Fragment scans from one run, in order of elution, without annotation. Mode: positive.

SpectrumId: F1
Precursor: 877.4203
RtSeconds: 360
mz: [217.0878,270.9693,330.0838,575.1888,576.1982,629.2356,630.2474,875.6738,877.4186]
intensity: [6,5,3,20,9,9,5,4,100]

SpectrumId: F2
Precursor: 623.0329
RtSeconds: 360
mz: [237.0918,247.9142,287.9362,311.9294,331.9423,351.9469,373.9541,393.9611,394.9737,395.9541,413.9624,415.9666,455.9829,457.9737,475.9895,477.9884,478.9683,540.0049,541.0039,558.0145,559.0079,623.0340]
intensity: [6,6,6,6,13,8,10,18,6,6,7,13,12,7,25,45,11,92,13,38,6,100]

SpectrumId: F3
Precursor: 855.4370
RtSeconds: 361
mz: [146.9530,239.0773,305.2000,327.1781,345.1960,381.2297,399.2439,423.2350,571.2189,629.4170,630.4252,631.4211,632.4143,853.4788]
intensity: [4,3,4,6,7,5,20,3,4,100,40,13,4,9]

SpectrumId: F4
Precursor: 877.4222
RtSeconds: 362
mz: [181.0501,270.9790,329.0184,575.1899,576.1855,629.2460,877.4191]
intensity: [5,8,5,19,6,8,100]

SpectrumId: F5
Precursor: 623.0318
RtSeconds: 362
mz: [204.9541,247.9120,290.9110,331.9352,351.9458,354.9299,373.9566,393.9627,395.9553,413.9708,415.9600,455.9870,457.9738,475.9915,477.9857,478.9912,540.0046,541.0018,558.0157,559.0149,621.4094,623.0338]
intensity: [9,7,9,10,9,13,8,35,7,16,33,26,7,34,41,8,95,19,30,8,15,100]

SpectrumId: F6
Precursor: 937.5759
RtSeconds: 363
mz: [404.1902,405.1944,432.1873,433.1896,492.2110,493.2148,523.2317,524.2367,565.2457,599.2512,600.2560,601.2497,609.2294,627.2438,628.2490,629.2483,641.2596,643.2157,659.2753,660.2804,661.2030,661.2819]
intensity: [9,5,12,4,82,23,17,5,4,41,14,4,5,100,36,6,9,5,81,35,6,8]

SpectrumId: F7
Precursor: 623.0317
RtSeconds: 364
mz: [197.0550,289.9242,292.9119,329.1373,331.9430,351.9492,393.9593,411.9763,413.9703,415.9663,433.9795,455.9778,457.9779,465.2811,475.9867,477.9861,478.9868,540.0041,541.0046,558.0125,621.4091,623.0351]
intensity: [5,6,12,6,18,15,24,7,12,21,7,16,8,6,14,24,6,100,21,22,8,93]

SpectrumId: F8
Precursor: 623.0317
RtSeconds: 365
mz: [123.0099,289.9317,311.9319,329.9532,331.9422,351.9452,370.9473,393.9619,411.9714,413.9635,415.9672,455.9868,457.9704,475.9860,477.9862,494.0045,540.0048,541.0093,558.0212,602.0157,621.4206,623.0363]
intensity: [12,11,8,7,13,7,7,11,11,15,16,14,6,20,37,7,96,11,22,7,11,100]

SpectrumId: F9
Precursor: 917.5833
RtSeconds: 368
mz: [551.2636,552.2694,553.2755,594.2437,638.2682,639.2837,640.2905,641.2503,641.3189,830.5697,917.5833]
intensity: [100,44,11,5,7,51,28,6,4,10,32]

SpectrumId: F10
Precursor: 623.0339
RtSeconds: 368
mz: [237.0872,269.9140,289.9314,289.9905,331.9386,351.9535,393.9609,394.9510,395.9562,413.9685,415.9659,455.9825,457.9747,475.9852,477.9842,478.9761,495.9987,540.0023,541.0084,558.0150,621.4124,623.0321]
intensity: [6,5,14,6,15,13,20,11,7,7,15,14,13,20,26,7,7,100,9,15,12,79]

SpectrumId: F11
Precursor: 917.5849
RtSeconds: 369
mz: [195.0747,221.0905,503.2455,547.2175,551.2649,552.2655,553.2714,554.2812,638.2753,639.2800,640.2832,641.2598,645.2233,830.5684,831.5895,832.5831,917.5875]
intensity: [6,4,6,4,100,45,16,6,5,45,15,11,10,9,7,5,34]

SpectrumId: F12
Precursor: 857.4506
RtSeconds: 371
mz: [123.0100,307.2127,329.1944,347.2096,348.2128,397.1722,399.2429,400.2507,499.2341,573.2386,574.2365,577.2209,577.2715,625.2636,629.4183,630.4328,631.4332,632.4354,633.4383,853.4705,855.4219,857.4523]
intensity: [5,5,10,7,4,3,11,4,3,4,4,3,3,12,15,12,100,52,10,3,7,11]

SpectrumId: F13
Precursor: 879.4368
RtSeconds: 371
mz: [99.0496,270.9728,443.2024,577.2047,578.2143,629.2354,630.2463,877.4154,879.4348]
intensity: [3,5,3,19,7,15,6,11,100]

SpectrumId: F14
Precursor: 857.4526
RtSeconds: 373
mz: [273.1651,329.1983,347.2062,399.2401,625.2657,626.2639,629.4215,631.4345,632.4359,633.4387,853.4989,854.5003,857.4539]
intensity: [4,4,11,18,5,5,7,100,31,10,4,5,17]

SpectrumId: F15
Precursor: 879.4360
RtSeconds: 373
mz: [217.0867,533.2513,577.2100,578.2072,592.2614,593.2851,594.2789,629.2295,657.4501,877.4233,879.4342]
intensity: [7,10,13,11,5,12,7,9,14,8,100]

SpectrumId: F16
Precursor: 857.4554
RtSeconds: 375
mz: [325.2067,329.1928,347.2150,399.2428,400.2446,625.2731,630.4249,631.4310,632.4386,633.4368,857.4612]
intensity: [4,8,5,14,5,3,4,100,31,11,8]

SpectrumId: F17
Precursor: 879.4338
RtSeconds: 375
mz: [267.1006,533.2427,577.2023,578.2074,592.2671,593.2713,594.2787,629.2339,657.4542,879.4363]
intensity: [7,11,19,9,10,19,7,6,20,100]

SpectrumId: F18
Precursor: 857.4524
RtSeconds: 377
mz: [123.0088,184.0492,323.0344,347.2064,399.2388,630.4255,631.4357,632.4406,633.4412,854.4817,857.4568]
intensity: [5,11,4,11,20,6,100,34,6,6,14]

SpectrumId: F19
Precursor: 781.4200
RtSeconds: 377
mz: [86.0588,124.9697,153.0661,184.0508,185.0506,237.0911,325.2227,345.1938,346.1953,495.2599,551.2520,555.4000,556.4062,557.3890,571.2181,778.5404,781.4277]
intensity: [6,5,5,76,12,7,5,17,5,7,5,100,29,7,6,5,12]

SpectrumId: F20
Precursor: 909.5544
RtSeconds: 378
mz: [223.0699,283.1057,329.1456,555.2338,556.2354,581.2140,582.2196,587.2679,613.2441,627.2640,628.2488,629.2133,630.2428,631.2546,632.2568,633.2625,634.2582,905.4469,906.4476,907.4593,909.5584]
intensity: [5,5,5,8,5,30,8,11,11,5,5,5,5,100,32,14,7,5,8,6,81]

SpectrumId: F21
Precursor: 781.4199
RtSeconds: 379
mz: [122.0644,184.0508,185.0515,230.9771,237.0933,325.2211,547.4753,549.4876,551.2495,555.3992,556.4032,557.4018,779.4341,779.5500,781.4265]
intensity: [17,97,21,5,6,8,10,12,9,100,28,9,5,6,13]

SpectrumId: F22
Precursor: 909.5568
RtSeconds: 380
mz: [511.2435,533.2746,537.2237,555.2393,556.2476,581.2166,582.2232,587.2524,588.2551,599.2437,613.2427,631.2546,632.2548,633.2583,683.4611,906.4354,907.4845,909.5557]
intensity: [4,4,6,5,4,15,11,5,5,4,10,100,33,9,4,8,7,44]

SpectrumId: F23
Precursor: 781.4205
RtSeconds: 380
mz: [122.0663,124.9695,184.0499,185.0529,325.2228,337.1858,341.0399,345.1959,346.2014,385.1771,551.2493,555.4004,556.4057,557.4089,559.4265,595.4749,779.5566,781.4223]
intensity: [13,7,71,6,14,7,7,8,6,5,10,100,26,10,5,5,11,15]

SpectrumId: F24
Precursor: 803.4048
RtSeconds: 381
mz: [184.0499,185.0530,195.0799,309.9507,329.0187,459.2007,555.2200,556.2195,571.2166,575.1869,576.1878,581.4153,582.4144,617.4532,741.4537,803.4074]
intensity: [100,6,2,4,2,3,5,3,2,6,3,24,5,6,3,45]

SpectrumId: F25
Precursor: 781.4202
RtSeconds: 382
mz: [118.0896,120.0579,122.0674,124.0519,146.9535,184.0493,185.0537,237.1233,285.2301,325.2284,345.1947,385.1716,451.2891,495.3182,555.3983,556.4039,557.4053,778.5629,781.4228]
intensity: [5,5,13,6,7,74,7,5,5,12,7,5,5,5,100,38,6,6,24]

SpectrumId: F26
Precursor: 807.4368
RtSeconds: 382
mz: [184.0500,185.0533,335.2017,345.1956,351.2380,381.1790,555.2176,556.2222,575.1887,576.1996,577.2734,581.4189,582.4182,583.4155,803.4050,804.4128,804.5793,805.4083,805.5527,807.4467]
intensity: [100,5,3,6,7,3,3,4,3,3,3,38,11,4,4,12,4,13,4,11]

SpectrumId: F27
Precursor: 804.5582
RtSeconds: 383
mz: [137.0255,184.0500,185.0582,295.1423,305.1978,345.1920,351.2442,555.2197,571.2134,575.1945,576.1935,577.2704,581.4171,582.4191,804.5666]
intensity: [3,100,3,3,3,2,3,6,4,5,2,2,17,6,5]

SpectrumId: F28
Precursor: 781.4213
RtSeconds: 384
mz: [118.0933,122.0651,184.0499,185.0565,230.9780,233.1357,307.1327,307.2128,325.2237,345.1924,380.1692,551.2517,551.3220,555.4017,556.4044,557.4035,598.4060,778.5409,779.5784,781.4256]
intensity: [8,31,76,5,9,6,9,5,6,7,5,11,7,100,22,13,6,6,7,12]

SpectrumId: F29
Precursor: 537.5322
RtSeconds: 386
mz: [251.0294,281.2792,282.2635,283.2672,284.2666,299.2921,300.2974,307.0959,363.1648,441.2125]
intensity: [4,12,100,18,3,16,3,3,5,2]

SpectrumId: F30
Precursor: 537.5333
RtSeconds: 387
mz: [281.2801,282.2644,283.2691,299.2912,363.1606]
intensity: [12,100,14,10,3]

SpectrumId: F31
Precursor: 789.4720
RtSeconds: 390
mz: [124.0547,137.0312,184.0512,194.9814,237.0928,311.2436,495.2710,551.3220,552.3194,595.4670,608.3956,617.4572,618.4510,789.4778]
intensity: [17,4,7,100,5,8,8,11,5,6,9,15,14,11]

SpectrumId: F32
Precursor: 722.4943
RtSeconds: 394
mz: [81.0296,239.2178,311.2459,312.2509,439.1997,495.2620,496.2671,547.4722,548.4744,549.4888,550.4897,551.3282,551.4976,552.3271,553.3348,607.3909,608.3939,609.3932,663.4566,664.4558,685.4385,686.4432]
intensity: [5,6,5,5,17,85,39,7,4,30,7,100,5,24,15,73,44,10,37,25,54,14]

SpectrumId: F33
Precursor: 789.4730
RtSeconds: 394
mz: [122.0652,123.0609,124.0563,127.0940,194.9812,195.9840,439.1985,495.2632,496.2637,535.2347,551.3263,552.3301,553.3400,595.4677,607.3922,608.3881,609.3956,617.4622,618.4600,663.4545,664.4689,789.4705]
intensity: [9,5,26,6,100,5,5,18,5,6,26,17,5,8,17,10,5,25,18,11,10,17]

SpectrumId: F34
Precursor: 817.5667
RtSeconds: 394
mz: [153.1100,271.1819,285.2259,307.1118,340.1402,392.9977,442.3622,466.2443,538.2521,539.2606,540.2625,541.2781,603.2011,814.7373,817.5704]
intensity: [4,3,8,4,3,4,5,4,38,93,30,5,3,5,100]

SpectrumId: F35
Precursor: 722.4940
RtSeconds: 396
mz: [383.1266,439.1965,440.1990,495.2627,496.2646,497.2670,549.4917,550.4894,551.3267,552.3313,553.3330,607.3920,608.3955,609.3995,663.4576,664.4599,665.4608,685.4362,686.4388]
intensity: [4,22,4,90,30,3,8,2,100,34,8,83,36,8,41,17,4,43,8]

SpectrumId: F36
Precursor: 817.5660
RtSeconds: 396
mz: [154.1152,233.1712,285.2364,307.1028,374.9759,382.1578,393.0048,411.0056,451.2126,465.2189,466.2416,495.2726,537.2464,538.2543,539.2634,540.2627,541.2610,569.2294,815.4987,817.5659]
intensity: [3,3,3,3,3,3,3,4,3,4,4,3,6,26,96,27,7,3,3,100]

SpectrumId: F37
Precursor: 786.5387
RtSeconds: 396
mz: [122.0654,123.0685,124.0565,125.0612,194.9798,439.2061,495.2610,496.2578,551.3280,552.3315,553.3335,557.4130,558.4164,559.4201,595.4658,607.3941,608.3965,617.4512,663.4586,664.4601,665.4558,783.4425]
intensity: [100,10,69,4,38,5,48,18,46,22,4,38,16,4,7,60,26,7,39,15,4,4]

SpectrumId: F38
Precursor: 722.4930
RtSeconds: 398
mz: [383.1309,439.1966,440.2032,495.2620,496.2663,497.2693,551.3269,552.3295,553.3321,607.3907,608.3937,609.3984,663.4560,664.4570,665.4625,685.4366,686.4417]
intensity: [3,18,6,88,31,4,100,35,6,79,37,5,41,17,5,57,10]

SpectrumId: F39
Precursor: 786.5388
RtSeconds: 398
mz: [122.0649,123.0671,124.0561,125.0602,127.0951,194.9803,439.1962,495.2629,496.2661,497.2720,551.3262,552.3302,553.3318,557.4163,558.4164,607.3903,608.3971,609.3940,617.4546,663.4547,664.4568,665.4566]
intensity: [94,13,100,7,4,9,8,54,23,5,71,30,5,15,6,63,27,7,6,41,21,5]

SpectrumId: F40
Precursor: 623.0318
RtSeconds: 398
mz: [125.9601,197.0582,247.9116,267.9265,287.9348,289.9280,290.9111,331.9431,373.9609,391.9692,393.9640,413.9703,415.9612,455.9831,457.9780,475.9894,477.9846,540.0021,541.0116,558.0157,559.0166,623.0319]
intensity: [6,6,7,6,9,6,7,13,6,8,27,27,8,15,6,32,44,100,9,31,7,100]

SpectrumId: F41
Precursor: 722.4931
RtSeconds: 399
mz: [383.1310,439.1978,440.2017,495.2614,496.2656,497.2685,549.4825,551.3264,552.3306,553.3314,607.3900,608.3942,609.3936,663.4548,664.4590,665.4576,685.4365,686.4399]
intensity: [3,22,4,97,29,6,3,100,37,8,75,32,6,44,21,4,64,13]

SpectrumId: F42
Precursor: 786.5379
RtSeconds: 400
mz: [122.0652,123.0672,124.0557,125.0587,127.0930,194.9798,327.0667,439.2000,495.2636,496.2638,551.3236,552.3284,553.3340,557.4170,558.4222,607.3895,608.3945,609.3947,617.4478,663.4576,664.4592,665.4597]
intensity: [100,11,77,6,5,22,3,10,47,10,52,22,7,13,7,48,14,4,7,30,15,3]

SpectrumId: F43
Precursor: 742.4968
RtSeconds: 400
mz: [80.0119,83.0225,194.9801,195.9861,311.2535,439.1965,495.2628,496.2666,546.4662,549.4863,550.4846,551.3217,552.3373,607.3868,608.3958,663.4540,664.4587]
intensity: [13,7,100,10,4,9,31,15,6,19,7,33,11,34,20,16,4]

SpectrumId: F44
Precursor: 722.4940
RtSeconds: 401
mz: [121.0701,237.2042,311.2495,383.1277,439.1950,440.2003,495.2611,496.2669,497.2591,547.4778,549.4860,550.4908,551.3257,552.3294,553.3277,607.3912,608.3900,609.4002,663.4523,664.4559,685.4399,686.4474]
intensity: [2,2,3,3,21,6,80,26,5,3,13,7,100,39,4,64,25,6,43,18,70,15]

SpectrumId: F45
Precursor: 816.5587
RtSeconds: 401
mz: [124.0567,184.0534,293.0190,374.9861,451.2051,465.2235,466.2301,467.2447,468.2388,475.2462,494.2647,495.2665,519.2449,522.2574,523.2283,537.2480,538.2545,539.2600,540.2602,541.2695,608.1589,816.5588]
intensity: [2,3,2,4,5,9,30,3,3,4,7,2,4,2,2,25,67,27,5,4,2,100]

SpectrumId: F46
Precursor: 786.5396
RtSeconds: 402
mz: [122.0648,123.0677,124.0554,194.9811,230.9733,311.2495,383.1353,495.2599,496.2632,551.3260,552.3284,555.2319,557.4179,558.4144,559.4149,607.3853,608.3972,617.4528,663.4557,664.4636,783.4385,784.4335]
intensity: [100,10,40,50,8,5,7,24,11,8,5,6,34,24,7,26,13,12,18,13,9,6]

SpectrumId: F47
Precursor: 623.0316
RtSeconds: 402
mz: [123.0071,265.9272,274.9144,287.9411,289.9298,331.9378,351.9457,353.9453,393.9631,394.9629,395.9659,413.9677,415.9631,416.9518,455.9820,457.9804,475.9843,477.9810,540.0021,558.0128,579.9196,623.0339]
intensity: [4,6,4,5,7,7,6,8,20,9,7,11,9,7,14,4,16,35,79,33,6,100]

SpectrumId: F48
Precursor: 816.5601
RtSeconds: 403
mz: [195.0708,285.2220,419.1640,451.2063,465.2209,466.2309,467.2354,478.2664,493.2533,494.2664,519.2404,520.2319,523.2311,537.2469,538.2544,539.2585,540.2646,542.2774,634.3806,813.4881,816.5599]
intensity: [5,4,5,5,39,23,7,4,5,8,8,5,4,47,80,45,8,3,3,5,100]

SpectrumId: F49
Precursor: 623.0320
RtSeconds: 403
mz: [181.0625,288.9192,291.9273,309.9402,331.9447,349.9496,351.9516,353.9456,371.9507,373.9531,393.9617,413.9633,414.9659,415.9651,455.9836,475.9896,477.9853,540.0034,541.0093,558.0162,621.4156,623.0323]
intensity: [5,5,6,7,12,5,6,6,6,5,18,17,7,15,8,13,46,86,15,37,7,100]

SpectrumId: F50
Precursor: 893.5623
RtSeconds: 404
mz: [539.2395,540.2452,541.2451,583.2519,614.2425,615.2598,616.2588,893.5588]
intensity: [100,48,8,3,5,19,11,13]

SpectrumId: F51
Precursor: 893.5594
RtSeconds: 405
mz: [51.0607,539.2416,540.2432,541.2432,583.2303,614.2487,615.2577,616.2526,893.5604]
intensity: [6,100,28,8,4,3,19,6,16]

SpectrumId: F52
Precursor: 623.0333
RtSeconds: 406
mz: [287.9341,289.9266,291.9240,331.9404,333.9341,371.9637,393.9615,395.9635,413.9691,415.9654,435.9706,455.9793,456.9857,457.9793,458.9774,475.9836,477.9857,478.9866,540.0017,541.0070,558.0109,623.0322]
intensity: [7,13,7,16,6,5,30,10,21,12,5,23,7,7,5,22,41,7,75,15,30,100]

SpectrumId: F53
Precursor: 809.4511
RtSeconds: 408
mz: [184.0515,341.0494,373.2236,551.2421,556.2155,579.2786,581.4116,583.4317,584.4372,585.4450,586.4393,806.4192,807.4130,809.4476]
intensity: [27,7,4,6,4,7,9,100,38,9,5,11,8,21]

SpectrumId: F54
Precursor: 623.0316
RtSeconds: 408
mz: [287.9337,290.9150,331.9461,333.9401,349.9585,351.9479,373.9566,393.9627,395.9560,413.9676,415.9652,416.9554,455.9843,457.9813,475.9870,477.9841,495.9997,540.0027,541.0121,558.0128,602.0174,623.0289]
intensity: [4,5,8,4,4,4,4,19,5,14,12,4,13,4,15,23,4,100,9,26,4,79]

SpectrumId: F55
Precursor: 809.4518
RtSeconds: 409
mz: [184.0501,185.0530,198.9539,345.1930,351.2405,353.2553,571.2054,578.2601,579.2782,581.4189,583.4319,584.4346,585.4457,805.4220,806.4296,807.4377,809.4464]
intensity: [22,4,5,6,5,11,5,4,7,4,100,29,10,4,13,12,25]

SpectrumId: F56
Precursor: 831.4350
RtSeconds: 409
mz: [124.0565,165.0946,166.0698,166.0939,184.0502,197.0571,373.2254,555.2137,575.1818,577.1982,596.4888,609.4488,610.4514,663.4621,829.4123,831.4387]
intensity: [8,10,18,5,16,5,5,6,8,7,5,27,8,5,9,100]

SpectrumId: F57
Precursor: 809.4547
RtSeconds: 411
mz: [184.0492,198.9498,265.1193,345.1910,351.2405,353.2561,555.2142,557.2249,571.2055,573.2312,577.2609,578.2730,579.2739,581.4168,583.4318,584.4318,585.4377,607.3880,806.4213,807.4303,809.4489]
intensity: [19,5,5,7,4,9,7,5,4,4,5,4,5,7,100,32,9,4,8,17,21]

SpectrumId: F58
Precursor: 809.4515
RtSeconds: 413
mz: [148.0891,182.0574,184.0505,198.9531,255.1040,351.2436,353.2520,555.2214,581.4168,583.4347,584.4361,585.4438,806.4336,807.4321,809.4532]
intensity: [4,5,16,8,5,4,5,9,8,100,39,16,6,24,22]

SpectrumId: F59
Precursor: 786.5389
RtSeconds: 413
mz: [122.0661,123.0694,124.0564,125.0582,127.0938,194.9809,325.2237,495.2590,551.3274,552.3296,557.4132,558.4202,559.4345,560.4374,595.4701,596.4722,607.3904,608.3992,617.4534,618.4589,663.4562,664.4551]
intensity: [100,7,70,9,9,67,9,39,34,30,15,13,36,14,17,9,39,20,28,9,34,16]

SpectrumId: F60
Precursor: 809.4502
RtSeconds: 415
mz: [184.0503,185.0532,223.0744,419.1807,555.2230,579.2211,579.2817,583.4319,584.4372,585.4421,806.4094,807.4351,809.4526]
intensity: [17,7,5,5,8,7,5,100,39,12,8,38,26]

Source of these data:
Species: Pseudo-nitzschia multistriata
Mass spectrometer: impact HD
Material: cells (endometabolome)
Dataset: Pseudo-nitzschia multistriata
